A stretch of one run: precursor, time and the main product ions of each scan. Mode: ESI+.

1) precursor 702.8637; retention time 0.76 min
90.978(32) 158.967(38) 226.917(3) 226.928(6) 226.956(100) 362.933(19) 430.922(8)

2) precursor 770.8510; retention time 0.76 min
90.977(19) 158.964(35) 226.952(100) 362.926(24) 430.914(19)

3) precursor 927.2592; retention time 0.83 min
97.028(41) 98.984(7) 99.044(7) 109.028(16) 127.038(67) 145.049(98) 163.060(46) 261.037(3) 271.081(7) 289.093(9) 325.113(100) 372.310(3) 874.522(3) 903.341(4)

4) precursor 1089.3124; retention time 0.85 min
120.065(26) 127.039(6) 231.098(16) 232.080(6) 249.109(100) 250.112(11) 348.072(12) 497.206(10) 545.304(6) 587.737(5) 592.334(5) 807.745(6) 1008.091(6) 1076.768(6)

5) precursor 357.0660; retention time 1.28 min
69.033(8) 98.955(6) 116.966(36) 142.982(35) 158.977(7) 166.982(4) 168.997(8) 184.992(100) 203.003(3) 211.008(9) 227.003(10) 253.019(10) 271.029(18)

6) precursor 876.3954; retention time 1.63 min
159.078(12) 187.072(12) 187.109(62) 212.105(15) 230.116(11) 258.111(20) 327.133(38) 329.148(14) 345.142(11) 398.171(54) 416.181(13) 469.209(45) 487.219(100) 673.324(29)

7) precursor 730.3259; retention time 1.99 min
84.045(4) 126.057(14) 138.057(9) 144.068(9) 168.067(3) 186.079(14) 187.091(6) 187.111(100) 204.090(16) 270.111(3) 323.139(3) 341.152(4) 527.255(5)

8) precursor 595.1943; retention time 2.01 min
110.072(69) 123.080(41) 124.088(100) 170.806(4) 221.140(5) 249.136(7) 253.114(45) 253.139(3) 263.098(11) 264.106(7) 281.110(79) 314.090(69) 314.125(4) 595.195(6)

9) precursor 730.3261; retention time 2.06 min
84.046(4) 126.057(12) 138.057(8) 144.068(8) 186.079(12) 187.090(6) 187.111(100) 204.090(14) 270.114(3) 323.141(4) 341.151(4) 527.256(4)

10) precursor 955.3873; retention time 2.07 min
151.198(3) 293.766(4) 429.150(10) 460.179(5) 478.196(27) 531.219(6) 549.234(67) 549.310(5) 752.314(11) 955.395(100)

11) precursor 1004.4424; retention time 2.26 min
126.056(65) 138.056(17) 141.103(14) 144.067(14) 169.099(17) 186.078(26) 204.088(85) 258.147(100) 323.138(8) 341.149(17) 407.171(27) 438.202(14) 509.240(27) 598.290(17)

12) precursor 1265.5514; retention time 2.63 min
118.060(3) 194.772(5) 260.086(5) 358.821(6) 457.019(5) 471.237(5) 691.281(6) 780.544(5) 788.363(14) 859.394(52) 1062.469(7) 1265.554(100)

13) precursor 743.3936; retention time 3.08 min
84.082(28) 129.104(100) 185.095(19) 200.143(23) 213.091(37) 284.130(49) 297.198(21) 392.272(16) 410.284(30) 412.227(50) 460.284(15) 525.313(46) 596.351(21) 628.378(33)

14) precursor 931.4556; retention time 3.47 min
129.102(32) 225.127(11) 256.093(14) 275.173(18) 351.167(16) 389.798(12) 397.175(39) 426.418(11) 480.211(27) 544.209(42) 671.159(13) 867.453(39) 882.663(12) 931.457(100)

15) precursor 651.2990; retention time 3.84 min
120.081(67) 177.102(8) 187.108(100) 191.067(8) 205.098(25) 215.103(66) 219.150(24) 247.145(14) 269.152(7) 314.173(57) 325.274(5) 338.136(51) 437.204(6) 461.242(10)

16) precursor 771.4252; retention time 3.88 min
110.062(4) 183.149(65) 187.108(39) 211.144(38) 215.103(31) 282.182(24) 286.141(45) 335.160(7) 344.370(7) 385.210(14) 387.226(100)

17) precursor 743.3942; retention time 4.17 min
86.098(12) 141.104(10) 169.100(17) 185.095(23) 213.091(39) 214.094(16) 266.119(17) 284.130(100) 285.133(55) 397.217(21) 398.219(29) 481.257(10) 498.267(11) 499.268(23)

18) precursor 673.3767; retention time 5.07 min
86.097(100) 132.103(7) 157.134(5) 159.078(13) 187.073(16) 197.130(9) 215.141(14) 243.136(26) 255.136(7) 272.163(9) 300.159(32) 356.219(5) 429.203(43) 542.287(10)

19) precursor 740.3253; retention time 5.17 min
120.083(100) 159.079(17) 171.078(8) 177.090(9) 228.101(7) 231.116(6) 242.118(8) 288.140(11) 317.150(7) 406.185(11) 463.208(9) 546.246(11) 564.254(11) 633.275(8)

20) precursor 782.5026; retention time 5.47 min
162.076(14) 171.149(14) 183.149(75) 185.164(11) 211.144(76) 213.161(14) 310.214(100) 381.287(15) 409.280(24) 423.299(29) 429.927(10) 522.372(25) 556.512(12) 570.354(54)

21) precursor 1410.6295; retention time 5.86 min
418.269(5) 581.333(9) 767.427(4) 783.428(9) 808.425(8) 852.444(25) 896.438(43) 1324.576(32) 1332.579(7) 1349.608(7) 1350.592(16) 1367.604(5) 1393.605(11) 1410.627(100)

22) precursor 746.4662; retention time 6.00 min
86.097(100) 171.079(16) 173.131(21) 201.127(17) 284.166(82) 296.202(18) 302.177(11) 415.262(19) 445.311(13) 466.274(20) 484.285(20) 502.296(16) 597.371(14) 615.383(16)

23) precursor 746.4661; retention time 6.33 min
86.098(100) 171.080(14) 173.132(22) 201.127(20) 245.191(14) 284.167(89) 296.203(20) 302.178(16) 415.264(19) 445.311(15) 466.275(16) 484.286(19) 597.374(21) 615.383(18)

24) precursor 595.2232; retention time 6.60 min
147.052(3) 207.110(3) 237.121(6) 290.147(11) 295.055(7) 306.142(5) 336.078(4) 353.096(5) 381.093(4) 408.137(5) 436.135(5) 447.222(11) 464.128(18) 595.223(100)

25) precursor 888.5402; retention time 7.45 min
173.130(22) 201.125(22) 227.105(46) 270.148(27) 294.183(16) 330.204(21) 340.190(62) 358.201(89) 401.245(20) 471.286(100) 558.319(39) 627.341(20) 740.426(35) 758.441(18)

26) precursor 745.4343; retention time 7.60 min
86.098(100) 146.120(15) 173.058(4) 173.131(18) 183.116(10) 201.127(10) 259.133(12) 259.207(6) 287.130(6) 363.206(4) 400.216(17) 469.238(53) 487.249(17) 582.325(9)

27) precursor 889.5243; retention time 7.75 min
173.129(30) 201.124(21) 209.093(15) 227.103(59) 270.146(24) 294.183(15) 330.204(19) 340.188(67) 358.198(98) 419.252(16) 471.283(100) 532.335(26) 558.314(28) 627.334(15)

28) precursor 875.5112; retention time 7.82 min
173.128(19) 199.072(29) 201.124(23) 266.151(13) 270.146(18) 284.161(12) 294.146(14) 302.172(36) 312.157(70) 330.167(100) 443.252(100) 530.283(35) 599.304(20) 712.384(17)

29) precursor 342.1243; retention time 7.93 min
134.854(5) 160.160(5) 197.029(5) 282.106(100) 300.116(37) 328.112(16) 342.128(19)

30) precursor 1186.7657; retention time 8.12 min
173.128(11) 201.123(12) 266.151(7) 269.185(7) 284.161(12) 296.198(22) 314.208(11) 397.245(9) 579.353(8) 597.360(9) 710.445(7) 841.535(7) 1041.652(10) 1186.765(100)

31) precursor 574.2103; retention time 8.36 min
252.033(17) 262.055(12) 280.067(27) 318.208(25) 356.135(9) 358.149(9) 372.128(15) 436.159(10) 454.172(16) 470.203(12) 472.182(13) 496.179(9) 514.194(100) 574.216(11)

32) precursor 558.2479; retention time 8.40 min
154.123(3) 172.133(100) 498.221(15) 558.246(100)

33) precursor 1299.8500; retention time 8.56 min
173.128(7) 199.180(8) 201.123(9) 227.175(7) 284.161(7) 296.197(16) 314.208(12) 382.271(5) 579.351(6) 597.362(6) 841.540(5) 954.623(7) 1154.737(7) 1299.848(100)

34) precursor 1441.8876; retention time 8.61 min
173.129(44) 201.124(79) 270.146(44) 296.199(44) 314.209(51) 356.224(39) 443.425(28) 571.848(29) 797.494(38) 993.016(32) 1110.710(30) 1111.708(32) 1311.786(69) 1424.878(100)

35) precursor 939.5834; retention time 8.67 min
173.130(100) 187.145(13) 201.125(47) 245.188(25) 269.188(13) 270.148(57) 288.159(14) 296.200(29) 314.210(21) 332.219(15) 383.231(13) 401.244(19) 445.308(14) 597.360(10)

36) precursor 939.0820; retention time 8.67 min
173.129(100) 201.124(44) 245.187(25) 270.146(52) 284.160(12) 288.157(13) 296.198(22) 314.208(16) 383.235(18) 397.245(13) 401.240(13) 452.253(16) 470.260(15) 597.362(14)

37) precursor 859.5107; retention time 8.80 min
98.060(6) 128.106(5) 154.086(3) 279.176(4) 314.211(11) 332.222(25) 394.238(15) 412.249(100) 412.312(4) 430.259(20) 733.474(3) 761.482(3) 813.501(7) 841.501(8)

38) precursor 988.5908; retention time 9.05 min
146.119(54) 173.130(100) 201.125(61) 225.089(63) 243.100(52) 259.204(36) 284.164(23) 296.201(26) 314.211(26) 338.174(43) 356.185(86) 374.197(32) 469.270(37) 487.279(21)

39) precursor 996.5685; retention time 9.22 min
173.129(12) 201.124(5) 225.088(4) 243.099(8) 245.187(4) 296.199(4) 356.182(4) 374.194(5) 883.492(4) 939.530(13) 940.031(12) 987.067(5) 987.566(7) 996.573(100)

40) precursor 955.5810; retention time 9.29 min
173.130(100) 201.125(58) 224.141(32) 225.089(41) 243.100(91) 296.200(70) 310.179(52) 338.174(40) 356.185(72) 374.197(59) 448.261(38) 451.260(31) 487.282(53) 579.356(31)

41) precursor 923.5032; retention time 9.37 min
434.230(47) 452.240(23) 494.250(100) 835.484(5) 895.501(9)

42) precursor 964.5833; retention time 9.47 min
173.130(100) 201.125(59) 207.078(30) 225.089(73) 243.100(58) 296.200(58) 314.211(31) 338.174(61) 356.185(83) 383.234(29) 466.270(36) 469.271(53) 470.269(29) 579.356(30)

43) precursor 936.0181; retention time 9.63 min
146.118(35) 173.129(41) 201.124(26) 284.162(11) 296.198(14) 312.156(11) 314.209(10) 330.167(18) 342.204(14) 411.156(10) 443.252(13) 806.921(12) 927.016(17) 936.023(100)

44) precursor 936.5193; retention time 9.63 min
146.117(65) 173.128(100) 201.123(43) 243.099(35) 259.202(24) 269.151(27) 284.162(21) 296.198(37) 314.207(25) 356.181(29) 374.193(29) 487.275(22) 928.041(35) 936.521(76)

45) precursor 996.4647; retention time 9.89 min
155.070(100) 173.081(8) 173.128(9) 241.107(23) 259.119(22) 295.240(6) 296.889(6) 345.154(31) 382.410(7) 431.194(8) 746.084(6) 950.503(9) 959.478(8) 965.522(19)

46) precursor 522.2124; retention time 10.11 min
181.052(5) 195.068(7) 209.083(5) 213.941(15) 215.957(51) 228.941(15) 253.972(5) 269.968(7) 271.983(100) 306.988(7) 321.003(10) 335.019(7) 461.159(14) 522.211(5)

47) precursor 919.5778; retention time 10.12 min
313.274(100) 314.278(73) 325.274(32) 326.278(25) 448.283(6) 449.286(5) 454.295(6) 455.296(5) 466.293(10) 467.297(11)

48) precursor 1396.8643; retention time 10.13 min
251.237(4) 294.279(7) 325.274(100) 325.319(3) 405.241(5) 448.282(28) 466.293(81)

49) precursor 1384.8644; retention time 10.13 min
294.279(4) 313.274(100) 325.274(58) 448.283(19) 454.293(13) 466.293(45)

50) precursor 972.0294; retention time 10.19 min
173.129(25) 199.072(22) 201.124(14) 266.151(9) 284.162(11) 302.173(10) 312.157(31) 330.167(36) 331.169(9) 413.153(8) 443.251(16) 962.524(14) 963.023(21) 972.028(100)

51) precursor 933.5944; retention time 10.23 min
313.274(37) 314.278(22) 339.290(100) 340.293(86) 436.284(7) 437.286(6) 454.293(12) 455.296(10) 480.308(6) 481.312(7) 839.391(4)

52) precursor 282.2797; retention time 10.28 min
57.070(20) 67.054(5) 134.097(44) 254.967(5) 282.281(100)

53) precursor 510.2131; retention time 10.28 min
89.060(8) 211.206(7) 213.941(12) 215.957(46) 228.941(8) 230.936(4) 253.972(4) 269.967(10) 271.983(100) 283.176(6) 510.212(7)

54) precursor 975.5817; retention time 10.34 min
173.128(67) 201.123(33) 225.087(44) 227.102(68) 294.181(20) 314.207(22) 330.202(29) 338.170(25) 340.186(74) 356.181(34) 358.197(100) 471.281(59) 750.435(29) 863.517(25)

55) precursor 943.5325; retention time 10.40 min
98.060(12) 154.086(4) 173.129(4) 312.157(5) 330.168(7) 443.253(4) 708.429(10) 726.439(15) 805.481(17) 823.492(47) 865.502(33) 883.513(100)

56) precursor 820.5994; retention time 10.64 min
89.059(100) 131.070(6) 133.085(88) 175.096(6) 177.112(21) 221.138(7) 265.164(4) 635.384(31) 820.596(12)

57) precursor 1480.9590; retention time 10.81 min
322.310(7) 353.304(100) 433.272(5) 476.313(29) 494.323(79)

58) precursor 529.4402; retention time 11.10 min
89.059(100) 90.063(34) 91.064(17) 133.085(52) 134.089(29) 135.090(18) 136.093(3) 177.112(6) 178.115(6) 179.117(5) 327.201(4) 328.205(14) 329.207(40) 330.209(28)

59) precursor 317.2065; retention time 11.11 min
62.982(18) 111.893(5) 152.163(5) 225.909(5) 317.208(100)

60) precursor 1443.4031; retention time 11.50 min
149.045(18) 225.044(18) 268.980(25) 281.053(18) 285.011(53) 299.063(57) 300.064(17) 341.020(18) 355.071(100) 356.071(42) 359.030(59) 360.029(19) 371.103(26) 429.092(28)

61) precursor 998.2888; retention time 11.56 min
149.044(17) 167.055(7) 223.063(8) 225.043(11) 268.979(12) 281.051(21) 285.010(36) 299.062(39) 341.018(18) 355.069(100) 359.028(50) 371.102(30) 429.088(33) 445.119(10)

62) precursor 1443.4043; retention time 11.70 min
149.045(27) 225.044(20) 268.979(20) 281.052(29) 285.011(52) 299.063(52) 300.064(18) 341.020(25) 355.071(100) 356.071(31) 359.030(67) 360.029(17) 371.104(17) 429.091(25)

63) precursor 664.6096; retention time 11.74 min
89.060(100) 133.087(60) 177.114(14) 195.124(7) 239.151(7) 283.178(100) 384.148(5) 439.208(6) 440.212(12) 495.271(14) 496.275(27) 552.338(16) 608.402(9) 664.615(8)

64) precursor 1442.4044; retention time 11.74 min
149.045(19) 221.085(10) 225.043(14) 268.979(18) 281.053(24) 285.011(54) 299.063(40) 324.991(9) 341.019(25) 355.071(100) 359.029(62) 371.102(19) 415.041(9) 429.091(32)

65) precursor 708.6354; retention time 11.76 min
87.045(5) 89.061(100) 133.088(67) 177.115(12) 239.154(6) 283.180(7) 327.207(61) 383.149(9) 439.212(31) 495.275(82) 551.339(47) 607.403(34) 663.466(25) 708.636(10)

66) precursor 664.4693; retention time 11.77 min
89.059(98) 133.085(58) 177.112(16) 195.122(7) 239.149(6) 283.175(100) 383.142(7) 439.203(10) 440.207(15) 495.266(15) 496.269(42) 552.332(21) 608.394(11) 664.468(88)

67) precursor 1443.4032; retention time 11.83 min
149.045(26) 225.044(13) 268.979(18) 281.052(25) 285.011(56) 286.010(12) 299.063(57) 341.019(21) 355.071(100) 356.072(33) 359.030(59) 360.029(20) 371.103(18) 429.091(25)

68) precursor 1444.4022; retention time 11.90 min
149.045(27) 225.043(19) 268.979(18) 281.053(27) 285.011(50) 299.063(49) 341.019(17) 355.071(100) 356.071(41) 357.068(19) 359.030(61) 360.030(18) 371.102(24) 429.092(33)

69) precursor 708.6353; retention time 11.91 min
87.045(5) 89.061(100) 133.088(67) 177.115(11) 239.155(5) 283.181(6) 327.207(56) 383.148(7) 439.212(35) 495.275(91) 551.340(53) 607.403(44) 663.466(35) 708.643(13)

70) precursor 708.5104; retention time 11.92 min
89.061(69) 133.088(49) 177.115(9) 239.154(6) 283.181(6) 327.207(50) 383.149(9) 439.212(35) 495.190(4) 495.275(100) 551.340(56) 607.404(44) 663.467(44) 708.508(59)

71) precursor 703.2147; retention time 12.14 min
87.045(10) 89.061(100) 90.064(12) 133.088(56) 134.091(9) 177.115(11) 285.015(7) 299.067(5) 355.076(11) 356.077(14) 359.034(6) 360.036(5) 503.315(13) 504.319(14)

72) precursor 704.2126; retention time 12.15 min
87.045(11) 89.061(100) 90.064(15) 95.087(12) 133.088(58) 134.091(14) 177.115(13) 223.068(14) 285.016(12) 355.077(20) 356.078(13) 357.075(28) 359.035(11) 563.515(77)

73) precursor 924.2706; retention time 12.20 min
149.045(15) 223.063(13) 225.043(9) 268.979(12) 281.052(17) 285.010(39) 297.083(5) 299.062(32) 341.018(17) 355.070(100) 359.028(44) 371.101(28) 429.089(31) 445.120(10)

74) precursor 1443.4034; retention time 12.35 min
149.045(25) 225.043(17) 281.052(23) 285.011(54) 299.063(50) 341.019(21) 355.071(100) 356.071(31) 357.068(17) 359.029(50) 360.029(15) 371.103(16) 429.091(33) 430.091(17)

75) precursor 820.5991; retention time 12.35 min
89.060(100) 117.091(4) 131.071(6) 133.087(90) 175.097(6) 177.113(17) 198.975(4) 221.141(6) 306.785(4) 309.194(5) 564.489(5) 635.391(26) 752.539(4) 820.599(13)

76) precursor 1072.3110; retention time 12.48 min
149.044(16) 221.084(7) 223.064(9) 225.043(9) 268.978(11) 281.051(15) 285.010(41) 299.062(36) 341.018(16) 355.069(100) 359.028(46) 371.101(24) 429.088(25) 445.120(11)

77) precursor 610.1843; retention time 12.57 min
91.057(13) 149.045(15) 221.085(26) 239.095(17) 268.979(10) 281.052(13) 282.280(17) 285.010(31) 299.062(24) 310.311(16) 327.337(7) 355.070(100) 418.996(8) 565.566(8)

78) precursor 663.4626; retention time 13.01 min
327.079(3) 383.141(12) 439.204(31) 495.265(69) 551.328(30) 607.391(16) 663.464(100)

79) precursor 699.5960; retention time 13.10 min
83.087(8) 85.102(10) 89.007(6) 97.103(10) 105.002(100) 111.118(5) 357.289(4) 429.312(15) 699.603(4)

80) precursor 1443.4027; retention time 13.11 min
149.045(26) 268.979(20) 281.053(26) 285.011(57) 299.063(40) 300.064(18) 341.020(18) 355.071(100) 356.072(33) 357.067(18) 359.029(61) 371.103(22) 429.092(26) 430.094(17)

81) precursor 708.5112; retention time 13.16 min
383.150(9) 439.214(36) 495.152(3) 495.190(5) 495.278(100) 551.341(59) 607.406(48) 663.470(39)

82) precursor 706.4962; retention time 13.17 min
383.149(9) 439.212(35) 495.189(4) 495.275(100) 551.339(58) 607.403(47) 663.466(35)

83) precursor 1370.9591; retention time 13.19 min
327.078(4) 383.142(8) 439.204(28) 440.208(11) 495.266(100) 496.269(56) 551.328(65) 552.332(43) 607.391(59) 608.395(49) 663.453(91) 664.457(85) 708.511(16) 709.515(16)

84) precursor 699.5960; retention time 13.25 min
83.087(8) 85.102(9) 89.007(7) 97.103(10) 105.002(100) 111.118(4) 357.290(4) 429.313(14) 699.603(5)

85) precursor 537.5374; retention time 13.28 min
281.296(35) 282.280(100) 299.307(35) 537.537(5)

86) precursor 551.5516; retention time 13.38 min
267.280(4) 268.265(12) 281.297(12) 282.281(100) 285.291(4) 295.312(86) 296.296(89) 299.307(14) 310.312(9) 313.323(62) 551.552(10)

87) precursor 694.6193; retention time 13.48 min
87.044(4) 89.059(100) 133.085(63) 177.112(13) 221.138(3) 239.148(4) 283.175(6) 327.201(73) 694.618(9)

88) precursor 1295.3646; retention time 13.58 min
149.045(25) 225.044(17) 268.980(17) 281.053(23) 285.011(51) 299.063(42) 341.019(16) 355.071(100) 356.071(39) 357.068(28) 359.029(54) 360.028(20) 371.103(26) 429.092(31)

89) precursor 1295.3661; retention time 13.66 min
149.044(25) 225.043(16) 268.979(16) 281.051(26) 285.010(50) 299.062(55) 341.018(17) 355.069(100) 356.070(36) 357.068(28) 359.028(56) 360.028(23) 371.101(21) 429.089(30)

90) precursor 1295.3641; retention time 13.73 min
149.045(23) 225.043(18) 281.051(23) 285.010(52) 299.062(47) 341.018(19) 355.069(100) 356.070(37) 357.067(29) 359.028(61) 360.028(20) 361.026(15) 371.101(23) 429.088(28)

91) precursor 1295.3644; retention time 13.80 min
149.044(27) 225.043(17) 268.979(17) 281.051(22) 285.010(55) 299.062(54) 341.018(19) 355.069(100) 356.070(40) 357.067(27) 359.028(55) 360.028(22) 371.101(22) 429.089(26)

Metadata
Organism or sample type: Burkholderia
Acquired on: Orbitrap ID-X
Method: Orbitrap ID-X LC-MS/MS
Extract: methanol pellet extraction
Project: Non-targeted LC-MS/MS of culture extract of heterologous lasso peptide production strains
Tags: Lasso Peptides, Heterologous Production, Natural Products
